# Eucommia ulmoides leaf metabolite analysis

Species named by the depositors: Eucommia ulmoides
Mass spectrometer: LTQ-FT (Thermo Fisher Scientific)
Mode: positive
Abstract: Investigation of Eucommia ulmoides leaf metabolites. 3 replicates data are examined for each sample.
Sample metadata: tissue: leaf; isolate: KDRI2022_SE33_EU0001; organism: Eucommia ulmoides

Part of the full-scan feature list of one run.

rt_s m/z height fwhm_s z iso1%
1869 683.146 1.8e5 12 1 37
1876 810.416 1.3e5 109 - -
1883 581.151 2.4e5 10 1 21
1883 524.213 1.4e5 13 1 25
1901 505.265 7.0e5 13 1 26
1901 527.247 3.1e5 11 1 20
1901 505.258 1.1e5 11 1 20
1901 505.248 1.1e5 11 1 23
1901 235.181 8.3e4 7 - -
1905 561.208 7.2e5 11 1 24
1905 583.190 1.5e5 13 1 24
1906 561.187 9.8e4 11 1 25
1906 561.200 9.8e4 13 - -
1910 465.103 6.0e5 11 1 24
1912 465.088 9.2e4 16 1 24
1914 487.085 2.6e5 16 1 17
1914 235.181 1.0e5 36 - -
1942 610.285 8.4e4 119 - -
1948 595.166 7.7e5 10 1 34
1948 617.148 2.5e5 12 1 26
1948 595.142 1.1e5 10 1 36
1954 667.151 4.1e5 13 1 37
1956 769.147 1.1e5 14 1 40
1964 505.265 1.6e5 12 1 27
1966 376.038 2.5e5 64 1 20
1966 538.229 1.0e5 11 1 15
1967 1071.300 1.1e5 8 1 52
1969 275.553 1.6e5 7 - -
1969 235.181 1.4e5 26 1 13
1970 551.103 3.5e6 15 1 29
1971 275.552 1.8e5 13 - -
1973 551.084 6.1e5 15 1 33
1973 551.113 3.2e5 14 1 17
1973 552.099 1.7e5 14 1 9
1973 275.547 1.2e5 14 2 51
1975 1101.201 4.6e5 14 1 48
1977 573.086 4.9e5 22 1 22
1977 1123.183 3.3e5 17 1 59
1977 573.064 8.7e4 22 - -
1978 570.077 8.3e4 20 2 67
1992 428.249 1.9e5 14 - -
1992 433.205 1.3e5 14 1 17
1992 235.181 9.3e4 6 1 14
2010 573.195 1.0e5 11 1 28
2012 729.277 1.9e5 11 1 34
2012 769.269 1.2e5 11 1 42
2012 764.314 1.1e5 13 1 43
2017 810.918 1.0e5 56 1 17
2029 376.038 2.3e5 22 - -
2032 395.204 1.7e5 8 1 18
2033 373.222 2.9e5 12 1 20
2035 729.276 1.4e5 14 1 46
2035 764.314 7.9e4 12 1 43
2037 235.180 1.1e5 16 - -
2039 449.105 9.9e4 15 1 21
2042 551.103 6.5e5 13 1 28
2042 449.108 4.4e5 9 1 24
2042 573.086 1.3e5 13 1 23
2044 471.090 1.5e5 11 1 21
2047 922.257 1.3e5 14 1 60
2053 453.118 2.1e5 18 1 29
2053 435.129 1.9e5 9 1 12
2055 376.038 2.2e5 45 - -
2065 769.269 3.1e5 11 1 42
2065 764.314 2.9e5 11 1 46
2065 729.276 1.5e5 11 1 41
2075 551.103 2.2e5 10 1 31
2075 235.181 1.0e5 39 - -
2088 376.038 2.1e5 9 1 20
2090 235.181 1.1e5 9 - -
2096 535.109 4.9e6 8 1 21
2096 535.089 7.3e5 8 1 21
2096 1091.193 2.4e5 8 1 57
2096 376.038 2.3e5 77 - -
2096 267.549 2.3e5 8 - -
2096 267.553 2.0e5 5 - -
2096 1069.211 1.9e5 8 1 48
2096 1086.238 1.4e5 8 1 43
2097 557.091 4.2e5 13 1 28
2097 267.555 2.0e5 11 - -
2097 235.181 1.1e5 32 - -
2099 267.556 1.4e5 8 2 17
2104 545.192 4.3e5 9 1 36
2104 545.172 9.7e4 9 1 22
2109 235.181 1.1e5 28 - -
2123 535.109 6.1e5 10 1 18
2123 459.223 2.0e5 8 1 23
2123 557.090 1.3e5 10 1 25
2123 481.205 8.5e4 8 - -
2133 995.354 1.8e5 9 1 47
2133 990.399 1.2e5 9 1 55
2140 535.109 1.1e5 11 - -
2149 442.265 4.6e5 8 1 21
2149 447.220 2.6e5 8 - -
2149 235.180 1.3e5 17 - -
2149 866.497 1.2e5 6 1 50
2149 871.453 1.1e5 6 1 45
2149 442.252 8.8e4 8 1 22
2161 519.161 5.9e5 10 1 23
2161 519.143 8.4e4 10 1 26
2163 447.221 2.8e5 9 1 22
2163 442.265 2.4e5 9 1 23
2163 871.453 9.1e4 6 1 45
2166 899.484 3.3e5 7 1 40
2166 439.254 2.8e5 7 1 20
2166 894.529 2.1e5 8 - -
2166 585.312 1.6e5 8 - -
2166 877.502 1.6e5 8 - -
2166 885.468 1.1e5 14 1 43
2166 899.431 8.5e4 7 - -
2166 461.236 8.1e4 7 - -
2173 871.453 8.8e4 9 - -
2177 376.038 2.0e5 20 - -
2179 235.181 1.1e5 46 - -
2189 235.181 9.4e4 8 - -
2191 378.035 1.6e5 41 1 16
2206 235.181 1.2e5 30 1 20
2221 376.038 2.4e5 94 1 20
2221 533.257 8.7e4 10 1 15
2223 609.281 3.3e5 476 1 32
2223 810.918 1.2e5 346 - -
2223 235.181 1.1e5 8 - -
2242 235.180 1.5e5 38 1 13
2263 697.341 1.8e5 8 1 40
2263 692.386 1.3e5 8 1 43
2263 639.338 1.0e5 10 1 36
2263 235.181 1.0e5 10 1 19
2267 729.368 1.2e5 10 1 35
2278 235.181 1.1e5 37 1 16
2287 235.181 1.2e5 58 - -
2297 713.336 3.0e5 12 1 29
2297 708.381 2.7e5 10 1 40
2297 655.333 8.8e4 12 1 47
2299 235.181 8.6e4 8 1 17
2301 745.363 9.1e4 12 1 37
2327 724.376 1.7e5 11 1 37
2327 729.332 1.4e5 11 1 34
2327 235.181 9.3e4 9 1 17
2329 376.038 1.7e5 15 - -
2352 560.234 9.1e4 9 1 28
2358 487.215 9.3e4 11 1 17
2358 482.260 8.7e4 11 1 21
2365 376.038 2.0e5 30 1 18
2368 667.331 1.7e5 13 1 30
2368 662.375 1.1e5 13 1 31
2374 376.038 1.8e5 29 - -
2395 235.181 1.2e5 34 1 10
2399 376.038 2.0e5 23 - -
2399 810.416 1.4e5 403 1 37
2412 235.181 9.6e4 5 - -
2414 681.347 1.7e5 19 1 28
2414 623.343 9.0e4 19 1 39
2414 676.391 8.7e4 22 1 63
2429 822.450 1.0e5 22 1 51
2431 827.405 1.0e5 20 1 53
2440 235.181 8.2e4 14 1 25
2441 693.347 1.4e5 14 1 34
2441 688.392 9.8e4 14 1 28
2450 697.342 2.3e5 20 1 41
2450 692.386 1.9e5 20 1 47
2450 235.181 1.0e5 8 1 13
2450 639.338 8.0e4 22 1 27
2465 1032.532 8.7e4 14 1 53
2467 709.341 1.5e5 12 1 36
2467 704.386 1.1e5 14 1 37
2473 846.450 8.5e4 11 1 48
2473 851.405 7.9e4 11 1 40
2486 1048.528 9.8e4 13 1 55
2495 235.181 1.1e5 18 - -
2495 779.420 8.6e4 14 1 34
2496 1030.517 1.2e5 31 1 51
2499 376.038 1.7e5 86 1 16
2520 790.460 2.2e5 11 1 36
2520 795.416 2.1e5 11 1 31
2526 694.402 3.1e5 9 1 35
2526 699.357 2.3e5 12 1 34
2526 677.375 1.6e5 9 1 24
2526 235.181 1.0e5 29 - -
2540 811.409 1.2e5 12 1 38
2540 890.549 1.0e5 21 1 44
2543 806.455 1.8e5 12 1 39
2543 376.038 1.4e5 21 - -
2543 235.181 9.8e4 42 - -
2547 599.410 8.6e4 13 1 53
2552 705.346 1.3e5 13 1 33
2552 700.391 8.1e4 13 1 42
2566 271.188 1.1e5 16 1 18
2591 476.278 8.6e4 11 1 20
2593 607.348 1.0e5 25 1 31
2595 665.351 3.4e5 25 1 24
2595 660.396 2.2e5 27 1 45
2601 235.181 8.8e4 69 - -
2613 774.465 2.4e5 19 1 37
2613 779.420 1.5e5 19 1 36
2613 376.038 1.2e5 20 1 19
2616 677.352 1.5e5 20 1 31
2616 672.396 8.7e4 20 1 37
2624 790.460 2.0e5 13 1 34
2624 921.484 1.2e5 11 1 54
2624 795.416 1.1e5 15 1 36
